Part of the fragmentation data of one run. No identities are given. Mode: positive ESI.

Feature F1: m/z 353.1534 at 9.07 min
	mz = 353.1549 h = 100
	mz = 351.2118 h = 34
	mz = 323.0741 h = 33
	mz = 101.0612 h = 28
	mz = 320.1883 h = 20
	mz = 334.2003 h = 20
	mz = 133.1058 h = 19
	mz = 264.8380 h = 16
	mz = 103.0731 h = 10
	mz = 333.2326 h = 10
	mz = 333.2036 h = 9
	mz = 348.0553 h = 9

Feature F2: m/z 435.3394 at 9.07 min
	mz = 435.3378 h = 100
	mz = 433.2267 h = 27
	mz = 148.0710 h = 23
	mz = 233.0679 h = 21
	mz = 167.0967 h = 20
	mz = 379.1606 h = 17
	mz = 293.1258 h = 16
	mz = 433.3635 h = 16
	mz = 303.1212 h = 13
	mz = 433.3262 h = 12
	mz = 418.8690 h = 12
	mz = 420.1089 h = 12
	mz = 432.1455 h = 11

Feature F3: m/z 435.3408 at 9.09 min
	mz = 435.3434 h = 100
	mz = 421.3710 h = 23
	mz = 167.0992 h = 22
	mz = 233.0769 h = 21
	mz = 186.1591 h = 17
	mz = 291.1956 h = 17
	mz = 415.0057 h = 17
	mz = 433.3384 h = 13
	mz = 398.0222 h = 12

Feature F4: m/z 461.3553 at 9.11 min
	mz = 461.3553 h = 100
	mz = 276.1175 h = 29
	mz = 261.1050 h = 22
	mz = 313.1364 h = 19
	mz = 125.1346 h = 15
	mz = 459.3801 h = 13
	mz = 251.1299 h = 12
	mz = 375.0731 h = 12
	mz = 244.9762 h = 10
	mz = 235.0881 h = 9
	mz = 397.4110 h = 7
	mz = 111.8471 h = 4
	mz = 228.0635 h = 4

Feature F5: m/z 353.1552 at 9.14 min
	mz = 353.1581 h = 100
	mz = 351.1850 h = 26
	mz = 101.0611 h = 24
	mz = 111.0690 h = 23
	mz = 223.0861 h = 21
	mz = 335.1836 h = 21
	mz = 265.0484 h = 19
	mz = 181.0535 h = 18
	mz = 173.1458 h = 17
	mz = 267.1177 h = 17
	mz = 284.2772 h = 14
	mz = 129.0089 h = 13
	mz = 225.0566 h = 13
	mz = 351.2186 h = 13
	mz = 312.0830 h = 12

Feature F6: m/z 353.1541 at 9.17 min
	mz = 353.1589 h = 100
	mz = 109.1028 h = 28
	mz = 111.0836 h = 24
	mz = 107.0841 h = 21
	mz = 351.2203 h = 17
	mz = 186.9993 h = 11
	mz = 335.2745 h = 10
	mz = 264.8991 h = 5

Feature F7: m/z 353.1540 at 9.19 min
	mz = 353.1574 h = 100
	mz = 163.1204 h = 27
	mz = 351.2217 h = 26
	mz = 160.0497 h = 24
	mz = 285.9827 h = 24
	mz = 351.1896 h = 20
	mz = 269.1204 h = 20
	mz = 151.0961 h = 19
	mz = 293.1158 h = 19
	mz = 238.2468 h = 18
	mz = 279.2336 h = 17
	mz = 253.1094 h = 17
	mz = 351.1573 h = 17
	mz = 177.1124 h = 14
	mz = 314.3111 h = 12
	mz = 348.2562 h = 11
	mz = 335.2791 h = 8

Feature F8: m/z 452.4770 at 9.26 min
	mz = 452.4810 h = 100
	mz = 90.9722 h = 12
	mz = 110.0744 h = 11
	mz = 450.3621 h = 11
	mz = 348.3190 h = 11
	mz = 228.2378 h = 10
	mz = 236.1639 h = 10
	mz = 145.1221 h = 9
	mz = 256.2364 h = 9
	mz = 360.3293 h = 9
	mz = 449.3616 h = 7
	mz = 419.4192 h = 6
	mz = 267.1570 h = 5
	mz = 266.1619 h = 2

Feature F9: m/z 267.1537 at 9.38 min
	mz = 267.1547 h = 100
	mz = 95.0822 h = 26
	mz = 235.7443 h = 25
	mz = 115.0731 h = 23
	mz = 249.1417 h = 18
	mz = 210.1267 h = 16
	mz = 251.1797 h = 9

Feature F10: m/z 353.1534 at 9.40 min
	mz = 353.1566 h = 100
	mz = 351.2126 h = 45
	mz = 351.2414 h = 26
	mz = 173.1483 h = 24
	mz = 313.0581 h = 18

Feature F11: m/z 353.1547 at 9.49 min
	mz = 353.1547 h = 100
	mz = 351.2110 h = 56
	mz = 334.2226 h = 26
	mz = 294.1807 h = 16
	mz = 259.2100 h = 15
	mz = 233.1776 h = 14
	mz = 311.2014 h = 12
	mz = 114.0632 h = 10
	mz = 336.3230 h = 10
	mz = 288.8424 h = 7
	mz = 351.2620 h = 7

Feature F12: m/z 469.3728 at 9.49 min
	mz = 469.3746 h = 100
	mz = 287.1762 h = 28
	mz = 466.3211 h = 25
	mz = 426.4272 h = 21
	mz = 233.1229 h = 17
	mz = 424.3283 h = 15
	mz = 95.0864 h = 15
	mz = 210.1794 h = 15
	mz = 237.0005 h = 14
	mz = 309.1391 h = 14
	mz = 381.3241 h = 13
	mz = 467.3624 h = 13
	mz = 423.3321 h = 11
	mz = 449.3918 h = 9
	mz = 434.4218 h = 9
	mz = 452.4450 h = 9

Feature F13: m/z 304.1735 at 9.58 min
	mz = 113.0601 h = 100
	mz = 288.1626 h = 13
	mz = 114.0164 h = 12
	mz = 287.1472 h = 12
	mz = 279.9043 h = 10
	mz = 113.0848 h = 9
	mz = 212.8789 h = 9
	mz = 114.0611 h = 9
	mz = 192.8732 h = 7
	mz = 156.9909 h = 6
	mz = 268.1805 h = 6
	mz = 246.9753 h = 3

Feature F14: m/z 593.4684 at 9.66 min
	mz = 593.4759 h = 100
	mz = 173.1515 h = 33
	mz = 377.2402 h = 19
	mz = 407.3582 h = 19
	mz = 176.0751 h = 18
	mz = 309.1309 h = 18
	mz = 118.0968 h = 17
	mz = 513.3407 h = 17
	mz = 193.1167 h = 16
	mz = 116.1120 h = 15
	mz = 254.8647 h = 15
	mz = 591.5351 h = 15
	mz = 591.4505 h = 15
	mz = 115.1035 h = 13
	mz = 310.3273 h = 12
	mz = 139.0763 h = 12
	mz = 201.0563 h = 11
	mz = 474.3197 h = 10
	mz = 221.2286 h = 10
	mz = 590.4651 h = 10
	mz = 370.3023 h = 9
	mz = 591.4333 h = 8
	mz = 289.2386 h = 7
	mz = 223.0362 h = 6
	mz = 338.1992 h = 6
	mz = 590.1942 h = 5

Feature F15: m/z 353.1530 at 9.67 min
	mz = 351.2191 h = 100
	mz = 173.1489 h = 49
	mz = 203.0434 h = 23
	mz = 195.1200 h = 21
	mz = 283.8417 h = 16
	mz = 308.8381 h = 16
	mz = 159.1115 h = 15
	mz = 195.0588 h = 14
	mz = 329.1487 h = 14
	mz = 336.2281 h = 14
	mz = 335.2830 h = 13

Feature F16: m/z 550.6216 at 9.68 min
	mz = 550.6258 h = 100
	mz = 548.6077 h = 28
	mz = 547.5247 h = 16
	mz = 300.2956 h = 15
	mz = 175.1330 h = 14
	mz = 101.0714 h = 14
	mz = 301.2177 h = 14
	mz = 509.4362 h = 14
	mz = 233.0804 h = 13
	mz = 323.1283 h = 13
	mz = 298.3427 h = 12
	mz = 405.3349 h = 12
	mz = 548.5363 h = 12
	mz = 299.3508 h = 11
	mz = 306.1387 h = 11
	mz = 291.2336 h = 9
	mz = 441.3187 h = 9
	mz = 542.9025 h = 9
	mz = 313.2213 h = 9
	mz = 263.1656 h = 8
	mz = 547.4395 h = 8
	mz = 461.3418 h = 8
	mz = 471.3837 h = 8
	mz = 300.3612 h = 8
	mz = 305.1395 h = 8
	mz = 529.7860 h = 8
	mz = 296.3366 h = 7
	mz = 339.2695 h = 7

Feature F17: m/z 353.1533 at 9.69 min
	mz = 353.1584 h = 100
	mz = 351.2122 h = 69
	mz = 175.1330 h = 45
	mz = 103.0788 h = 25
	mz = 151.0840 h = 22
	mz = 89.0678 h = 20
	mz = 174.1593 h = 17
	mz = 319.1989 h = 17
	mz = 173.1542 h = 16
	mz = 185.0389 h = 16
	mz = 231.1962 h = 15
	mz = 294.1603 h = 14
	mz = 184.9875 h = 12
	mz = 115.1184 h = 11
	mz = 333.1895 h = 9

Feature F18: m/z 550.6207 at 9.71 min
	mz = 550.6279 h = 100
	mz = 298.3364 h = 15
	mz = 548.6205 h = 14
	mz = 478.4709 h = 12
	mz = 203.1428 h = 12
	mz = 514.1261 h = 11
	mz = 453.2971 h = 11
	mz = 278.2895 h = 10
	mz = 196.1506 h = 10
	mz = 308.1526 h = 10
	mz = 486.3353 h = 10
	mz = 154.0604 h = 9
	mz = 195.0143 h = 9
	mz = 97.0637 h = 9
	mz = 371.0999 h = 8
	mz = 127.1208 h = 8
	mz = 190.0296 h = 8
	mz = 432.2373 h = 8
	mz = 505.3406 h = 8
	mz = 167.1022 h = 7
	mz = 306.1438 h = 7
	mz = 299.3508 h = 7
	mz = 305.1708 h = 7
	mz = 338.1041 h = 7
	mz = 548.4384 h = 7
	mz = 327.2186 h = 6
	mz = 299.0683 h = 6
	mz = 297.3351 h = 5

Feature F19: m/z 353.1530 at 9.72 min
	mz = 353.1551 h = 100
	mz = 351.2193 h = 46
	mz = 307.2269 h = 25
	mz = 98.9722 h = 22
	mz = 312.1191 h = 22
	mz = 230.1436 h = 21
	mz = 267.1445 h = 20
	mz = 337.1051 h = 19
	mz = 237.0435 h = 17
	mz = 244.2134 h = 14
	mz = 195.1200 h = 11
	mz = 324.0956 h = 9
	mz = 335.3049 h = 7
	mz = 92.0946 h = 4

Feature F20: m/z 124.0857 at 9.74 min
	mz = 124.0875 h = 100
	mz = 123.9689 h = 16
	mz = 123.0882 h = 7
	mz = 124.1121 h = 7
	mz = 124.0278 h = 7
	mz = 123.8970 h = 6
	mz = 123.1467 h = 4
	mz = 123.0605 h = 4

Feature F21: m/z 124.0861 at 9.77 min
	mz = 124.0867 h = 100
	mz = 107.0618 h = 13

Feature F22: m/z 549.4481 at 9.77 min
	mz = 477.3260 h = 100
	mz = 109.1094 h = 97
	mz = 546.4163 h = 93
	mz = 115.1099 h = 90
	mz = 173.1149 h = 90
	mz = 173.1516 h = 87
	mz = 547.3989 h = 87
	mz = 242.9267 h = 80
	mz = 463.3073 h = 80
	mz = 473.2752 h = 80
	mz = 231.1902 h = 73
	mz = 310.2747 h = 73
	mz = 255.2178 h = 70
	mz = 337.1005 h = 70
	mz = 107.0865 h = 67
	mz = 547.5015 h = 67
	mz = 511.2853 h = 63
	mz = 319.0602 h = 60
	mz = 367.2773 h = 60
	mz = 270.3145 h = 57
	mz = 535.4530 h = 57
	mz = 337.1149 h = 50
	mz = 412.1312 h = 50
	mz = 534.7205 h = 50

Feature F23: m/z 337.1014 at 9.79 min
	mz = 337.1063 h = 100
	mz = 102.0106 h = 8
	mz = 176.9748 h = 7
	mz = 335.1789 h = 7
	mz = 278.2530 h = 7
	mz = 284.8660 h = 7
	mz = 313.0663 h = 6
	mz = 279.1606 h = 5
	mz = 213.1609 h = 4
	mz = 335.2094 h = 4
	mz = 319.3022 h = 2

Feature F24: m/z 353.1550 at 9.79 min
	mz = 353.1595 h = 100
	mz = 351.2192 h = 27
	mz = 101.0594 h = 19
	mz = 103.0733 h = 18
	mz = 351.1726 h = 16
	mz = 283.1577 h = 14
	mz = 286.0301 h = 14
	mz = 351.2771 h = 14
	mz = 98.0808 h = 13
	mz = 175.1331 h = 12
	mz = 336.9919 h = 12
	mz = 142.9213 h = 4

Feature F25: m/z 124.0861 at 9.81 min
	mz = 124.0870 h = 100
	mz = 83.0626 h = 9

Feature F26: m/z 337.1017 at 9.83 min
	mz = 337.1052 h = 100
	mz = 335.1897 h = 9
	mz = 218.0471 h = 5
	mz = 335.2199 h = 4
	mz = 234.0422 h = 4
	mz = 267.1413 h = 4
	mz = 291.2405 h = 4
	mz = 211.9879 h = 3
	mz = 334.1864 h = 2

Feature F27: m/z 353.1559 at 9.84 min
	mz = 353.1598 h = 100
	mz = 351.2161 h = 35
	mz = 267.1186 h = 13
	mz = 306.1458 h = 13
	mz = 337.2222 h = 13
	mz = 103.0774 h = 12
	mz = 351.3108 h = 9

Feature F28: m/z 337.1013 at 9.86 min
	mz = 337.1036 h = 100
	mz = 335.2024 h = 6
	mz = 317.2451 h = 5
	mz = 335.2215 h = 5
	mz = 269.9970 h = 4
	mz = 335.1746 h = 4
	mz = 277.1081 h = 4
	mz = 319.2916 h = 4
	mz = 245.8532 h = 3
	mz = 203.0691 h = 3
	mz = 253.8739 h = 3
	mz = 146.0571 h = 1

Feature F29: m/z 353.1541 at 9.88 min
	mz = 353.1584 h = 100
	mz = 351.2103 h = 37
	mz = 293.1775 h = 20
	mz = 251.1902 h = 18
	mz = 132.9935 h = 16
	mz = 175.1305 h = 16
	mz = 238.0565 h = 14
	mz = 283.0170 h = 14
	mz = 233.0866 h = 12
	mz = 103.0653 h = 12
	mz = 226.9254 h = 12
	mz = 351.2809 h = 11
	mz = 151.0767 h = 11
	mz = 173.1542 h = 10
	mz = 239.0870 h = 10
	mz = 287.0010 h = 8
	mz = 349.7113 h = 8
	mz = 351.1690 h = 8
	mz = 271.0386 h = 5

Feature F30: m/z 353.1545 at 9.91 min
	mz = 353.1579 h = 100
	mz = 351.2135 h = 53
	mz = 226.9704 h = 29
	mz = 82.9428 h = 24
	mz = 351.1541 h = 23
	mz = 216.9256 h = 22
	mz = 315.1664 h = 22
	mz = 183.0964 h = 19
	mz = 333.1824 h = 19
	mz = 335.1956 h = 12
	mz = 226.9494 h = 10
	mz = 348.0634 h = 10

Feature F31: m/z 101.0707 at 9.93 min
	mz = 101.0707 h = 100
	mz = 101.4863 h = 5

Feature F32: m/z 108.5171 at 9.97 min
	mz = 98.0149 h = 100
	mz = 106.0157 h = 80
	mz = 89.9629 h = 49
	mz = 87.0070 h = 35
	mz = 76.9330 h = 23
	mz = 100.0112 h = 12
	mz = 93.0393 h = 11

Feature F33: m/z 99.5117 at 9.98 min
	mz = 97.0104 h = 100
	mz = 78.9999 h = 66
	mz = 88.0040 h = 64
	mz = 98.0090 h = 57
	mz = 79.9952 h = 54
	mz = 97.9527 h = 52
	mz = 74.9374 h = 48
	mz = 76.9330 h = 48
	mz = 79.0203 h = 46
	mz = 96.9187 h = 39
	mz = 97.0854 h = 38

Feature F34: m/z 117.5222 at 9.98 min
	mz = 100.0252 h = 100

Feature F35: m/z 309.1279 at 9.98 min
	mz = 309.1318 h = 100
	mz = 262.8817 h = 22
	mz = 210.9050 h = 16
	mz = 258.8643 h = 13
	mz = 286.9348 h = 13
	mz = 268.9152 h = 13
	mz = 285.8856 h = 13
	mz = 204.9694 h = 12
	mz = 84.9756 h = 12
	mz = 192.9122 h = 12
	mz = 286.8697 h = 11
	mz = 250.9064 h = 11
	mz = 287.8998 h = 11
	mz = 121.0257 h = 11
	mz = 251.0105 h = 11
	mz = 268.2951 h = 11
	mz = 218.8685 h = 10
	mz = 224.8723 h = 10
	mz = 248.8759 h = 10
	mz = 267.8712 h = 10
	mz = 201.8536 h = 9
	mz = 247.1322 h = 9
	mz = 269.0426 h = 9
	mz = 168.8652 h = 9
	mz = 234.8963 h = 9
	mz = 250.9474 h = 9
	mz = 270.8717 h = 9
	mz = 276.8730 h = 9

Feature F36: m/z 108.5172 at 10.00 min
	mz = 98.0127 h = 100
	mz = 100.0191 h = 43
	mz = 107.0164 h = 39
	mz = 88.0053 h = 36
	mz = 101.0053 h = 31
	mz = 100.9593 h = 29
	mz = 99.9613 h = 27
	mz = 93.9634 h = 26
	mz = 97.0127 h = 24
	mz = 99.8638 h = 24
	mz = 89.0077 h = 23
	mz = 98.9623 h = 21
	mz = 90.9704 h = 20
	mz = 97.0853 h = 20
	mz = 86.9381 h = 17
	mz = 89.9609 h = 17
	mz = 76.9241 h = 16
	mz = 97.1272 h = 13
	mz = 106.1447 h = 13
	mz = 92.9527 h = 12

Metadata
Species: Homo sapiens
Instrument: maXis
Study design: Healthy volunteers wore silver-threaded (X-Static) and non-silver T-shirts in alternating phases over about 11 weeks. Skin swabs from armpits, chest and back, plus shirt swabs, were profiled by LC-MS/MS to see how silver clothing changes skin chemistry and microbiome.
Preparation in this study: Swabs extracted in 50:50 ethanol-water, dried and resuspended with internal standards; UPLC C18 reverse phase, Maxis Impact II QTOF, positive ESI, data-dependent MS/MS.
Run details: clinical group: healthy; method: reverse phase C18, positive ESI, Maxis Impact II; material: skin swab, armpit; time: Week 3
Study: Lululemon clothes study
